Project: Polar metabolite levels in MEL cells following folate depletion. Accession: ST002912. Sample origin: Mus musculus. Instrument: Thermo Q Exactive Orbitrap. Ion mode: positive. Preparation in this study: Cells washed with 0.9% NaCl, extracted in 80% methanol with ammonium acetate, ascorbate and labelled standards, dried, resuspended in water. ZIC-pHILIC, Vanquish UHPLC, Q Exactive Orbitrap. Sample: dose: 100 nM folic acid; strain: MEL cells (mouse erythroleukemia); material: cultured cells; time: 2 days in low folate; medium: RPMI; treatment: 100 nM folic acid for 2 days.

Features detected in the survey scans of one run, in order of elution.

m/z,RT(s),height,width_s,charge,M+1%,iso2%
362.086,482,1.9e5,12,-,-,-
253.111,482,6.2e4,14,-,-,-
246.097,483,3.5e5,16,-,-,-
214.180,483,1.9e5,83,-,-,-
89.035,483,1.8e5,21,-,-,-
164.067,483,9.3e4,42,-,-,-
444.308,483,8.3e4,59,-,-,-
236.998,483,8.1e4,44,-,-,-
380.148,483,7.3e4,12,-,-,-
177.087,483,7.0e4,51,-,-,-
236.014,483,6.9e4,23,-,-,-
141.051,483,6.1e4,28,-,-,-
252.108,485,8.1e5,14,-,-,-
234.097,485,2.0e5,16,-,-,-
274.187,485,1.3e5,16,-,-,-
213.123,488,7.7e5,64,1,10,-
170.129,488,7.6e5,30,1,9,-
198.089,488,4.9e5,14,-,-,-
190.064,488,2.4e5,19,-,-,-
218.113,488,1.2e5,28,-,-,-
284.135,488,1.0e5,14,-,-,-
249.108,488,7.1e4,9,-,-,-
147.022,490,2.7e5,28,-,-,-
664.460,490,6.6e4,46,-,-,-
194.118,492,3.8e5,260,-,-,-
139.018,492,1.2e5,55,-,-,-
147.168,492,1.2e5,48,-,-,-
252.053,492,9.7e4,13,-,-,-
172.067,495,5.0e5,14,-,-,-
230.006,495,1.7e5,48,-,-,-
188.035,495,1.1e5,12,-,-,-
355.234,495,9.1e4,17,-,-,-
149.027,495,8.7e4,12,-,-,-
287.135,495,6.5e4,9,-,-,-
236.150,497,2.7e5,16,2,22,-
243.108,497,1.1e5,21,-,-,-
279.046,497,9.4e4,25,-,-,-
224.113,497,9.4e4,37,-,-,-
950.597,497,8.8e4,14,-,-,-
218.987,497,7.5e4,14,-,-,-
248.124,497,6.3e4,23,-,-,-
288.119,499,3.1e5,21,1,14,-
261.108,499,2.0e5,13,1,16,-
245.042,499,1.3e5,32,-,-,-
174.076,499,6.7e4,14,-,-,-
620.436,499,6.0e4,16,-,-,-
123.040,502,5.4e5,76,1,13,13
380.112,502,3.4e5,10,1,16,-
950.933,502,2.2e5,12,-,-,-
230.027,502,2.1e5,51,-,-,-
425.170,502,2.0e5,9,1,22,-
406.132,502,2.0e5,13,1,11,-
243.097,502,1.6e5,16,-,-,-
372.238,502,1.4e5,58,-,-,-
250.051,502,1.2e5,23,-,-,-
950.710,502,1.1e5,9,-,-,-
950.821,502,1.1e5,30,-,-,-
168.077,502,8.0e4,28,-,-,-
402.094,503,2.6e5,8,1,13,-
429.208,503,1.2e5,20,1,25,9
289.248,503,1.0e5,59,-,-,-
164.995,504,6.8e5,14,-,-,-
203.103,504,6.3e5,16,-,-,-
234.998,504,3.2e5,12,-,-,-
258.073,504,2.1e5,12,-,-,-
364.135,504,2.0e5,44,-,-,-
291.021,504,1.9e5,14,-,-,-
256.979,504,1.5e5,14,-,-,-
247.129,504,1.3e5,21,-,-,-
227.102,504,8.9e4,28,-,-,-
245.113,504,7.7e4,9,-,-,-
373.013,504,7.1e4,8,-,-,-
185.092,504,6.3e4,12,-,-,-
325.035,504,6.2e4,9,-,-,-
221.113,504,6.1e4,9,-,-,-
285.013,505,2.1e5,9,-,-,-
515.090,505,9.5e4,7,-,-,-
503.030,505,8.1e4,9,-,-,-
574.094,506,6.2e5,16,1,17,-
173.021,506,5.3e5,12,-,-,-
666.132,506,3.7e5,14,1,23,-
106.086,506,3.6e5,28,-,-,-
98.984,506,2.6e5,14,-,-,-
351.031,506,1.6e5,14,-,-,-
362.119,506,1.4e5,61,-,-,-
273.054,506,1.2e5,10,-,-,-
374.155,506,1.1e5,15,-,-,-
419.213,506,7.8e4,15,-,-,-
317.038,506,7.0e4,10,-,-,-
246.001,506,6.3e4,28,-,-,-
330.129,508,1.5e5,16,-,-,-
292.025,508,8.9e4,14,-,-,-
254.175,508,6.4e4,41,-,-,-
345.188,510,2.9e5,16,-,-,-
276.051,511,7.8e5,13,1,9,4
284.197,511,6.8e5,62,1,16,-
260.160,511,4.5e5,11,1,10,9
218.042,511,1.8e5,14,-,-,-
90.055,511,1.2e5,18,-,-,-
298.096,511,1.2e5,66,-,-,-
146.027,511,1.1e5,23,-,-,-
352.117,511,1.1e5,18,-,-,-
343.161,511,9.7e4,21,-,-,-
160.181,511,9.6e4,21,-,-,-
182.033,511,9.1e4,9,-,-,-
358.233,511,7.1e4,23,-,-,-
298.033,511,6.9e4,9,-,-,-
163.054,513,6.7e5,69,-,-,-
348.140,513,6.2e5,11,1,18,-
136.062,513,3.0e5,80,-,-,-
257.153,513,2.5e5,7,-,-,-
339.264,513,2.5e5,61,1,20,-
158.154,513,2.4e5,69,-,-,-
222.998,513,2.4e5,14,-,-,-
327.129,513,2.3e5,13,-,-,-
246.073,513,1.7e5,14,-,-,-
147.076,513,1.7e5,25,-,-,-
375.187,513,1.5e5,13,-,-,-
236.058,513,1.4e5,21,-,-,-
141.006,513,1.3e5,18,-,-,-
167.061,513,1.1e5,64,-,-,-
147.168,513,1.1e5,9,-,-,-
235.092,513,1.1e5,14,-,-,-
140.995,513,9.9e4,14,-,-,-
150.112,513,8.3e4,67,-,-,-
441.155,513,7.7e4,15,-,-,-
295.113,513,7.1e4,10,-,-,-
254.083,513,7.0e4,9,-,-,-
474.256,513,7.0e4,18,-,-,-
125.107,513,6.6e4,44,-,-,-
254.080,513,6.1e4,7,-,-,-
260.171,514,6.3e5,11,-,-,-
252.118,514,1.0e5,9,-,-,-
401.214,515,6.3e5,21,1,24,-
214.032,515,6.2e5,14,-,-,-
174.087,515,4.8e5,16,-,-,-
350.101,515,4.5e5,8,1,15,-
194.085,515,3.6e5,73,-,-,-
395.159,515,3.4e5,6,1,12,-
405.197,515,2.6e5,13,1,9,-
236.113,515,2.0e5,11,-,-,-
358.043,515,1.7e5,17,-,-,-
289.048,515,1.5e5,24,-,-,-
285.083,515,1.4e5,13,-,-,-
137.046,515,1.4e5,14,-,-,-
245.233,515,1.2e5,62,-,-,-
267.072,515,1.1e5,10,-,-,-
190.071,515,9.5e4,9,-,-,-
264.118,515,8.9e4,9,-,-,-
286.076,515,7.2e4,5,-,-,-
270.119,515,6.4e4,16,-,-,-
244.118,515,6.4e4,53,-,-,-
257.068,515,6.3e4,14,-,-,-
266.091,515,6.2e4,7,-,-,-
254.058,516,9.2e4,15,-,-,-
247.092,518,3.6e5,14,-,-,-
322.106,518,3.4e5,10,-,-,-
314.034,518,2.2e5,11,-,-,-
192.086,518,2.2e5,11,-,-,-
313.983,518,2.1e5,9,1,20,-
218.048,518,1.9e5,21,-,-,-
207.061,518,1.7e5,18,-,-,-
258.044,518,1.6e5,8,-,-,-
231.097,518,1.4e5,18,-,-,-
219.097,518,1.3e5,16,-,-,-
241.059,518,1.3e5,64,-,-,-
359.092,518,1.2e5,9,-,-,-
80.948,518,1.1e5,18,-,-,-
280.065,518,1.0e5,13,-,-,-
234.108,518,9.8e4,9,-,-,-
220.064,518,8.9e4,9,-,-,-
722.015,518,8.6e4,9,-,-,-
128.071,518,7.6e4,11,-,-,-
174.076,518,7.6e4,14,-,-,-
222.030,518,7.5e4,9,-,-,-
277.066,518,6.1e4,11,-,-,-
341.081,518,6.1e4,9,-,-,-
296.024,518,6.0e4,9,-,-,-
308.091,519,5.9e5,16,-,-,-
346.124,519,1.1e5,11,-,-,-
332.045,519,9.0e4,11,-,-,-
148.060,520,7.9e5,18,-,-,-
211.064,520,6.0e5,14,1,17,-
191.066,520,4.0e5,18,-,-,-
230.113,520,3.1e5,16,-,-,-
144.029,520,2.5e5,14,-,-,-
248.113,520,1.6e5,16,-,-,-
118.050,520,1.1e5,11,-,-,-
323.000,520,9.4e4,11,-,-,-
313.050,520,8.0e4,11,-,-,-
329.105,521,2.5e5,13,-,-,-
408.079,521,7.4e4,11,-,-,-
156.029,522,7.3e5,14,-,-,-
228.071,522,6.0e5,14,-,-,-
360.140,522,5.2e5,13,-,-,-
495.062,522,2.3e5,9,-,-,-
474.104,522,2.1e5,13,-,-,-
191.103,522,1.8e5,11,-,-,-
219.061,522,1.8e5,11,-,-,-
233.027,522,1.5e5,14,-,-,-
